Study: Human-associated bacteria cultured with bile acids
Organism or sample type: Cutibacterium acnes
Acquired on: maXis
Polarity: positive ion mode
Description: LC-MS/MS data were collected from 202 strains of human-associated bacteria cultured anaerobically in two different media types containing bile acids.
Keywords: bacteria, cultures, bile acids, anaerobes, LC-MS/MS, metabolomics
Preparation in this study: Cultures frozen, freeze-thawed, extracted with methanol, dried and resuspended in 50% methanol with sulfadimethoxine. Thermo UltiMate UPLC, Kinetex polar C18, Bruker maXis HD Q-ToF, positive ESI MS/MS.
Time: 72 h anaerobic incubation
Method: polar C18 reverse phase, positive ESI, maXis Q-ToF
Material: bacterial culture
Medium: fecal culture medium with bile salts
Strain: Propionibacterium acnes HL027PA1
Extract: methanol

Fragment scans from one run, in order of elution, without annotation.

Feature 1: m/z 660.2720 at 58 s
86.096 46, 115.038 87, 144.101 63, 152.059 54, 182.118 69, 200.129 191, 218.136 96, 228.122 97, 242.115 44, 246.135 999, 247.136 134, 264.150 57, 396.187 46, 510.221 62, 596.253 50

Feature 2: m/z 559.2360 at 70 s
127.088 231, 154.049 128, 155.082 257, 166.091 214, 187.074 277, 187.106 999, 188.075 145, 189.087 158, 229.102 130, 231.136 203, 238.122 134, 244.127 733, 245.087 125, 245.124 212, 246.134 203, 275.789 149, 281.070 138, 298.102 190, 332.168 125, 351.686 132, 483.086 125, 500.323 141

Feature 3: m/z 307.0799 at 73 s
84.042 59, 84.080 175, 86.062 95, 97.027 121, 110.068 61, 121.062 66, 127.087 139, 135.028 147, 136.060 741, 144.099 75, 152.057 999, 153.064 83, 166.088 52, 189.087 120, 195.115 170, 233.833 61, 250.089 85, 260.111 140, 264.126 71, 277.172 61, 292.118 127, 305.156 61

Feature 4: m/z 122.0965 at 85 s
77.038 313, 79.054 444, 80.057 68, 93.057 43, 95.048 134, 103.055 541, 104.058 69, 105.046 89, 105.070 999

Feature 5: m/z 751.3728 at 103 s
83.060 82, 129.104 65, 189.088 59, 210.994 59, 218.120 74, 244.167 143, 245.176 79, 283.100 112, 301.183 218, 352.168 126, 380.160 160, 433.188 65, 469.273 89, 469.961 65, 486.026 90, 508.231 62, 560.710 79, 561.608 70, 642.242 69, 653.298 63, 737.936 65, 751.375 999

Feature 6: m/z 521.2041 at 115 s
104.051 111, 112.085 136, 135.051 113, 162.089 116, 177.033 121, 202.015 126, 240.100 148, 249.036 113, 290.985 151, 298.086 118, 311.180 154, 329.147 111, 330.168 128, 333.873 131, 337.159 111, 347.095 111, 375.200 108, 426.665 131, 435.005 111, 450.159 435, 493.165 131, 521.198 999

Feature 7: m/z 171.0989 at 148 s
82.065 67, 84.959 125, 88.014 67, 88.982 76, 95.068 69, 105.027 89, 110.977 63, 115.059 78, 124.073 91, 126.039 69, 127.976 76, 127.997 69, 131.933 78, 133.037 67, 142.051 100, 152.060 82, 154.064 87, 155.047 67, 168.071 185, 169.049 71, 169.078 999, 171.100 165

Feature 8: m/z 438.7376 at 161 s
86.098 130, 112.083 74, 136.076 95, 146.062 133, 169.171 103, 181.131 75, 183.150 676, 185.169 174, 187.136 107, 188.072 226, 189.074 138, 197.124 86, 205.098 188, 211.146 438, 229.156 999, 230.158 210, 242.141 76, 288.158 102, 331.175 76, 342.236 82, 374.240 85, 402.205 90

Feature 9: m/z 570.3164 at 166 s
86.097 226, 120.079 118, 136.076 642, 137.078 103, 155.081 110, 156.077 373, 185.165 792, 186.168 108, 213.159 667, 217.134 399, 233.127 109, 245.127 130, 252.134 140, 337.222 288, 365.218 305, 366.214 224, 382.706 124, 423.233 191, 464.239 108, 464.744 114, 520.287 999, 521.289 405

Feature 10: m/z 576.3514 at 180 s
86.098 927, 120.079 257, 130.069 159, 136.079 184, 155.083 165, 183.151 248, 211.143 679, 231.171 316, 232.174 150, 233.135 150, 324.227 185, 356.197 433, 356.705 316, 390.732 543, 391.227 282, 404.730 999, 405.232 437, 447.269 221, 447.770 165, 461.775 235, 504.819 202, 574.353 151

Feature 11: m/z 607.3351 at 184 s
86.097 82, 136.075 109, 183.148 143, 184.152 59, 185.162 85, 213.086 63, 213.159 72, 217.132 52, 230.114 999, 231.116 102, 233.125 53, 245.128 45, 337.224 113, 365.220 167, 366.221 53, 374.229 49, 376.224 53, 380.196 46

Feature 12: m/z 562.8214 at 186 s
86.097 595, 118.089 301, 120.079 274, 171.149 999, 195.109 271, 199.108 581, 199.148 371, 200.113 230, 227.101 775, 228.101 294, 245.130 324, 306.146 304, 326.171 391, 327.174 250, 342.180 992, 343.184 264, 344.181 959, 389.227 234, 405.237 250, 455.265 859, 472.285 408, 556.334 528

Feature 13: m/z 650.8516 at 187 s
173.129 65, 183.150 47, 201.123 184, 213.088 74, 230.113 999, 231.117 79, 300.192 284, 337.225 217, 365.218 151, 463.249 47, 594.328 82, 595.329 48, 609.336 125, 610.342 52

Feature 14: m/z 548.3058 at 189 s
86.096 999, 136.076 338, 143.117 592, 175.119 151, 219.131 180, 226.117 484, 227.119 168, 228.132 252, 235.144 156, 249.155 256, 292.130 180, 305.166 335, 339.205 611, 340.208 201, 355.160 534, 356.163 220, 391.193 151, 407.235 160, 435.269 434, 436.286 158, 454.231 699, 503.268 189

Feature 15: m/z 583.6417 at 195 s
86.098 163, 119.050 150, 120.079 337, 136.074 337, 142.105 142, 147.076 312, 173.130 999, 183.149 222, 201.122 438, 217.144 216, 244.132 612, 245.135 203, 300.192 243, 325.068 155, 338.879 147, 356.065 134, 407.183 136, 410.218 147, 414.188 152, 446.824 134, 533.035 134, 549.276 134

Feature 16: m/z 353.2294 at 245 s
79.056 59, 84.078 60, 86.953 74, 90.977 138, 105.000 59, 140.998 60, 156.096 57, 166.157 62, 169.101 67, 180.886 53, 195.063 56, 217.079 57, 223.093 51, 224.184 84, 235.119 84, 252.190 63, 290.976 63, 308.173 54, 310.102 74, 333.178 65, 351.187 54, 353.229 999

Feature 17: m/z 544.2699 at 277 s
80.945 79, 192.944 81, 217.075 85, 232.959 72, 262.918 81, 299.150 60, 328.094 62, 342.863 66, 378.976 75, 384.929 101, 392.794 72, 403.279 97, 416.854 44, 429.242 75, 433.139 70, 462.330 109, 479.144 54, 490.345 58, 509.256 40, 537.116 42, 542.246 62, 544.264 999

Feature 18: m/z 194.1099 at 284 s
82.053 75, 107.049 999, 107.957 60, 108.052 285, 112.866 60, 118.918 75, 134.924 64, 135.043 663, 136.931 91, 146.973 67, 149.093 56, 191.989 44

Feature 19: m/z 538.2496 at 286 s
128.955 68, 159.116 61, 184.071 66, 198.972 45, 223.028 42, 262.171 56, 354.900 87, 361.904 55, 393.853 45, 417.793 50, 443.232 56, 476.031 56, 502.188 77, 502.223 202, 503.249 90, 504.202 36, 520.245 287, 521.256 65, 538.255 999

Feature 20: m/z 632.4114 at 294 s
355.263 999, 356.267 242, 373.277 249, 374.274 70, 431.276 165, 432.280 61, 447.241 170, 465.254 214, 466.258 47, 483.264 75

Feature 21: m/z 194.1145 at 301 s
79.056 96, 105.068 86, 107.049 999, 135.043 913, 136.049 336, 190.982 58

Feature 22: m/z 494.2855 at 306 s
103.981 87, 119.975 69, 120.006 104, 186.035 102, 219.055 102, 231.072 92, 272.875 94, 308.902 82, 335.880 89, 341.166 94, 358.852 77, 368.181 144, 388.812 84, 426.307 149, 427.235 107, 431.246 62, 446.301 74, 447.237 72, 448.247 74, 465.246 69, 492.280 74, 494.288 999

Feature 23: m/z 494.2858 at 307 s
82.943 64, 128.951 106, 144.958 55, 162.939 62, 195.096 75, 208.134 71, 299.140 68, 335.029 97, 360.937 44, 372.173 37, 378.260 68, 394.801 40, 415.085 77, 419.066 110, 451.262 117, 453.253 110, 454.282 75, 454.971 39, 465.255 48, 491.368 49, 494.288 999

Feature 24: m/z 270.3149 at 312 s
100.111 55, 139.008 74, 158.944 80, 160.931 84, 176.934 71, 184.949 52, 186.223 627, 187.222 145, 192.182 52, 209.085 46, 210.922 61, 224.111 49, 225.096 55, 228.963 49, 229.924 43, 242.098 70, 242.922 42, 254.108 61, 268.193 87, 270.317 999

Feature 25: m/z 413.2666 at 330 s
118.991 69, 119.087 294, 132.988 77, 133.066 91, 160.931 91, 186.911 47, 191.075 63, 200.892 89, 228.947 97, 284.129 73, 288.919 99, 314.933 63, 334.869 49, 344.215 71, 353.150 109, 357.151 61, 411.270 49, 413.270 999

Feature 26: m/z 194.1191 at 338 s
91.050 42, 98.989 73, 107.049 514, 116.938 53, 135.043 999, 136.040 156, 138.109 65, 145.002 68, 148.115 61, 154.078 52, 188.917 71, 194.117 70

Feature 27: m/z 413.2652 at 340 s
90.976 90, 95.010 84, 107.085 80, 128.953 76, 204.889 72, 208.941 98, 241.151 84, 281.017 62, 330.237 98, 372.972 84, 413.261 999

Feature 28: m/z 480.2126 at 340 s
97.067 79, 175.027 110, 184.071 94, 240.097 72, 268.895 108, 288.126 86, 299.156 123, 335.061 92, 343.121 105, 390.133 77, 391.149 77, 401.730 101, 435.247 999, 436.247 173, 437.250 94, 437.784 94, 453.254 180, 454.260 86, 456.954 72, 463.176 75, 465.195 132, 466.179 167

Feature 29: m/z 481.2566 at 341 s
80.950 115, 123.080 106, 128.952 80, 140.073 179, 145.100 69, 164.930 73, 187.146 91, 193.085 75, 213.162 84, 218.922 69, 232.916 64, 244.177 82, 246.944 104, 269.877 148, 288.954 99, 417.240 73, 429.188 75, 435.245 999, 436.241 292, 437.243 97, 464.372 64, 481.253 84

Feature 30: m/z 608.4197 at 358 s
161.133 49, 195.139 43, 339.268 55, 357.279 999, 358.279 233, 394.253 42, 412.274 40, 421.276 44, 431.247 148, 449.256 237, 450.258 63, 467.270 100, 468.273 48

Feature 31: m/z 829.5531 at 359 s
184.074 130, 437.193 325, 437.265 999, 438.201 56, 438.266 326, 439.271 42, 825.538 47, 829.561 68

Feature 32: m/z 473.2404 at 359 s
80.948 215, 82.946 115, 161.133 69, 187.074 75, 192.030 92, 204.069 69, 243.208 92, 257.114 92, 285.196 102, 307.114 77, 366.188 79, 395.221 88, 399.226 71, 415.280 999, 416.282 186, 423.254 94, 431.255 140, 437.266 796, 438.266 148, 449.257 309, 450.264 96, 473.244 165

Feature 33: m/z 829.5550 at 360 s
184.075 94, 319.094 42, 357.287 40, 415.258 67, 415.288 78, 437.195 282, 437.263 999, 438.202 107, 438.267 450, 439.266 87, 455.276 40, 582.394 47, 602.403 40, 609.415 44, 633.409 73, 638.635 47, 661.362 41, 829.558 342

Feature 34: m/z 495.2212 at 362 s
173.131 106, 181.123 67, 261.187 63, 268.952 72, 274.070 72, 288.911 52, 298.024 54, 307.001 67, 327.119 87, 395.228 82, 409.115 63, 416.318 54, 419.237 63, 434.273 76, 437.265 999, 438.193 59, 438.266 135, 440.761 61, 441.043 56, 449.259 70, 467.265 72, 490.202 70

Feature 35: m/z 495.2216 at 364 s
83.061 112, 90.975 89, 158.959 173, 232.955 93, 236.947 77, 271.173 75, 292.923 121, 322.139 110, 351.110 96, 361.092 93, 362.850 79, 409.048 110, 416.250 77, 417.315 105, 437.202 79, 437.264 999, 438.267 530, 438.448 86, 465.257 82, 468.737 114, 475.107 84, 495.217 147

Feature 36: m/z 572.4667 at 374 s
80.948 125, 128.953 272, 129.962 156, 149.019 103, 168.936 129, 174.952 158, 200.950 103, 244.839 134, 251.165 69, 252.913 78, 264.260 105, 278.921 89, 279.123 118, 310.831 67, 321.149 76, 405.189 85, 437.264 118, 438.177 76, 518.945 69, 523.312 71, 561.167 85, 572.470 999

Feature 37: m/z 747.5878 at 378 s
90.974 57, 135.117 69, 184.074 999, 186.908 63, 200.953 253, 217.955 71, 248.236 69, 264.267 106, 265.007 79, 337.066 63, 363.402 142, 384.886 59, 408.377 71, 415.286 72, 455.222 79, 463.221 63, 477.746 74, 544.977 65, 566.903 69, 603.532 130, 604.542 133, 605.541 76

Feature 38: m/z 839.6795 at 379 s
139.046 130, 146.981 171, 184.070 205, 226.956 304, 240.245 104, 262.922 111, 264.266 179, 294.945 125, 361.860 142, 372.959 130, 484.829 116, 566.825 106, 579.535 270, 621.187 116, 654.627 154, 656.593 721, 657.599 133, 776.589 142, 778.607 128, 780.584 999, 781.588 345, 839.672 140

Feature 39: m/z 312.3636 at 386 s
80.948 74, 85.064 54, 88.076 88, 121.103 65, 142.940 33, 184.891 65, 207.030 43, 245.081 74, 256.879 48, 310.041 61, 312.364 999

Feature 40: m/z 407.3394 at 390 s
82.067 84, 96.054 57, 184.073 490, 249.027 82, 259.284 50, 264.274 184, 323.164 86, 339.156 36, 339.194 97, 340.198 240, 343.225 141, 365.159 91, 405.225 55, 405.305 100, 407.342 999

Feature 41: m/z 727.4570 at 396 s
86.099 62, 90.974 60, 104.105 60, 128.954 56, 184.073 999, 252.882 67, 257.195 59, 279.194 58, 320.867 75, 343.202 64, 362.847 58, 389.848 56, 419.004 60, 478.207 80, 526.859 64, 542.495 178, 603.215 69, 666.484 144, 668.517 62, 711.437 65, 725.563 75, 727.464 758

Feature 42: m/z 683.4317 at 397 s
148.001 63, 184.888 193, 267.007 57, 311.324 97, 324.265 60, 345.238 102, 346.175 57, 360.030 84, 364.848 76, 364.983 55, 371.111 68, 373.204 58, 399.241 55, 421.264 65, 502.991 52, 507.136 107, 526.000 57, 534.435 55, 552.372 50, 563.318 70, 626.564 75, 683.438 999

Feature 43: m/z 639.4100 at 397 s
117.055 75, 184.075 53, 199.146 85, 234.995 90, 264.273 324, 265.274 151, 301.141 60, 310.314 53, 311.298 54, 343.217 56, 346.793 65, 378.909 57, 434.088 61, 437.237 56, 472.980 58, 496.102 56, 568.232 71, 624.541 54, 625.258 54, 636.438 95, 637.355 68, 639.412 999

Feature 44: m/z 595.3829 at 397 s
128.949 70, 162.091 78, 164.930 78, 171.073 84, 184.072 78, 187.080 113, 216.051 82, 224.883 76, 242.848 86, 243.124 74, 252.878 131, 253.878 82, 264.266 189, 273.005 78, 283.203 72, 313.284 88, 319.274 70, 320.859 86, 346.802 78, 536.448 96, 592.435 100, 595.387 999

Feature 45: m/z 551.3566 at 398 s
80.950 110, 164.925 65, 188.058 112, 194.797 72, 194.814 95, 196.822 67, 216.945 119, 226.953 175, 280.267 97, 291.158 95, 345.234 149, 346.176 65, 351.747 65, 417.364 85, 438.271 97, 466.249 63, 482.277 72, 496.455 65, 505.269 74, 548.362 106, 549.540 72, 551.356 999

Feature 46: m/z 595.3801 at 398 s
184.886 224, 227.955 71, 252.874 82, 252.966 66, 256.250 53, 264.932 82, 284.031 53, 299.235 49, 303.131 63, 311.283 178, 316.137 76, 341.239 51, 408.329 54, 453.257 81, 469.220 81, 492.460 53, 503.309 66, 525.313 74, 529.315 61, 536.266 72, 537.309 56, 595.386 999

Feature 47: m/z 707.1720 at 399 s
184.074 999, 185.077 89, 200.955 46, 707.164 170

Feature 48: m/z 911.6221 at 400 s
156.945 116, 216.921 172, 226.938 150, 265.272 153, 306.984 121, 349.975 128, 354.080 118, 378.928 165, 556.877 121, 565.545 125, 573.245 266, 599.268 128, 649.619 125, 656.619 133, 779.413 108, 780.574 283, 782.592 150, 794.634 140, 839.671 170, 840.665 290, 907.688 121, 911.632 999

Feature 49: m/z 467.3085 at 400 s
115.075 89, 141.041 81, 148.060 91, 155.005 126, 165.053 96, 184.069 126, 196.990 83, 221.117 91, 262.868 76, 262.966 106, 267.122 109, 287.017 78, 300.280 89, 327.196 126, 333.240 68, 349.160 83, 379.228 73, 406.282 89, 409.095 89, 464.422 68, 465.435 124, 467.311 999

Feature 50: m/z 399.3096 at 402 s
79.059 98, 184.072 213, 184.890 107, 202.001 52, 213.166 68, 241.076 50, 264.273 36, 280.966 95, 287.841 47, 297.147 91, 298.275 75, 300.118 68, 300.279 61, 311.297 50, 315.152 48, 319.744 75, 333.188 77, 343.222 161, 399.310 999

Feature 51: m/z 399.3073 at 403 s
113.098 73, 128.952 59, 184.069 102, 203.029 49, 264.275 40, 289.037 30, 313.244 34, 344.220 108, 355.122 71, 357.105 50, 359.137 45, 382.304 40, 397.241 33, 397.414 41, 399.307 999

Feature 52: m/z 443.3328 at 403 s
122.032 79, 123.117 62, 128.953 112, 158.958 65, 162.908 73, 179.066 68, 182.896 37, 184.883 47, 245.067 78, 256.132 42, 264.263 72, 308.327 36, 315.162 67, 315.190 53, 333.108 107, 377.247 62, 405.215 34, 436.344 54, 443.333 999

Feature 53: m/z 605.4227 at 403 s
90.981 119, 128.954 99, 140.953 117, 144.063 124, 158.970 119, 184.077 107, 200.950 999, 226.954 97, 229.217 104, 268.899 174, 277.140 144, 305.169 102, 307.300 114, 334.972 92, 336.289 114, 352.788 97, 352.920 121, 353.807 119, 426.830 99, 557.477 87, 603.468 87, 605.422 682

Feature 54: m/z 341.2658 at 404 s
80.949 63, 81.071 96, 86.060 86, 95.089 107, 109.101 132, 111.082 75, 114.091 145, 119.060 74, 124.113 121, 125.020 74, 154.968 86, 161.100 66, 167.082 105, 171.154 53, 210.195 59, 234.232 55, 240.231 52, 280.256 59, 298.276 75, 299.273 64, 339.248 64, 341.267 999

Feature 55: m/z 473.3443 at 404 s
140.069 52, 199.977 51, 200.953 168, 227.203 53, 230.240 40, 231.166 47, 255.130 45, 289.087 41, 290.281 40, 315.157 41, 415.230 46, 429.294 28, 453.383 37, 457.344 30, 470.393 41, 471.390 41, 473.342 999

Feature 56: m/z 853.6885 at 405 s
86.097 172, 126.059 91, 146.982 168, 184.075 461, 226.951 264, 242.934 96, 293.309 104, 310.932 103, 378.913 273, 446.897 118, 668.591 87, 670.613 999, 671.620 373, 672.618 256, 782.617 89, 788.514 105, 792.610 119, 793.597 93, 794.600 801, 795.599 569, 796.614 124, 853.682 647

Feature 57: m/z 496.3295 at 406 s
90.977 391, 158.964 402, 226.952 999, 252.874 80, 254.876 84, 282.841 60, 328.037 97, 360.335 80, 422.439 95, 430.034 125, 433.348 67, 456.315 69, 479.291 86, 493.220 86, 493.460 110, 494.220 62, 494.276 75, 494.316 71, 494.411 97, 494.519 64, 494.568 64, 496.329 745

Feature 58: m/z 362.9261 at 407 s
90.977 999, 96.994 44, 99.117 83, 158.955 65, 184.888 169, 193.088 65, 201.862 75, 226.951 181, 270.174 42, 270.271 65, 284.299 71, 333.269 44, 361.231 123

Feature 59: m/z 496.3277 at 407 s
83.060 123, 84.064 79, 90.977 386, 158.964 950, 184.896 71, 197.019 87, 226.880 162, 226.950 959, 238.105 71, 244.845 67, 264.272 83, 296.085 71, 309.269 77, 383.219 75, 405.316 67, 433.319 73, 434.335 140, 437.266 123, 489.426 71, 493.392 97, 494.289 91, 496.329 999

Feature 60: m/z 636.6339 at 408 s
107.084 64, 158.966 332, 164.078 74, 200.956 147, 226.951 332, 230.110 71, 252.269 370, 252.876 95, 254.901 62, 262.965 64, 264.269 999, 265.271 265, 266.274 74, 282.276 160, 294.869 148, 295.862 65, 298.958 67, 381.281 62, 437.197 79, 599.869 67, 618.630 129, 633.418 154

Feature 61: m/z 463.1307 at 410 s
89.060 111, 90.977 245, 149.045 295, 184.068 100, 207.032 290, 223.074 389, 224.069 322, 225.044 957, 226.044 105, 227.037 157, 265.025 136, 266.028 88, 267.029 90, 269.980 121, 281.055 347, 283.037 94, 285.016 140, 299.061 999, 300.062 497, 301.054 136, 309.118 111, 355.081 100

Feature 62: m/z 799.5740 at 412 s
184.073 999, 226.951 112, 320.863 43, 355.265 304, 356.264 145, 373.273 51

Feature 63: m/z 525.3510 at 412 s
184.894 161, 186.897 98, 190.904 206, 226.961 204, 240.268 128, 250.881 103, 252.874 428, 253.867 103, 272.136 143, 283.259 103, 321.856 305, 324.803 108, 354.175 116, 390.329 133, 393.226 108, 490.346 148, 504.514 166, 522.604 186, 522.876 103, 523.284 113, 523.597 206, 525.356 999
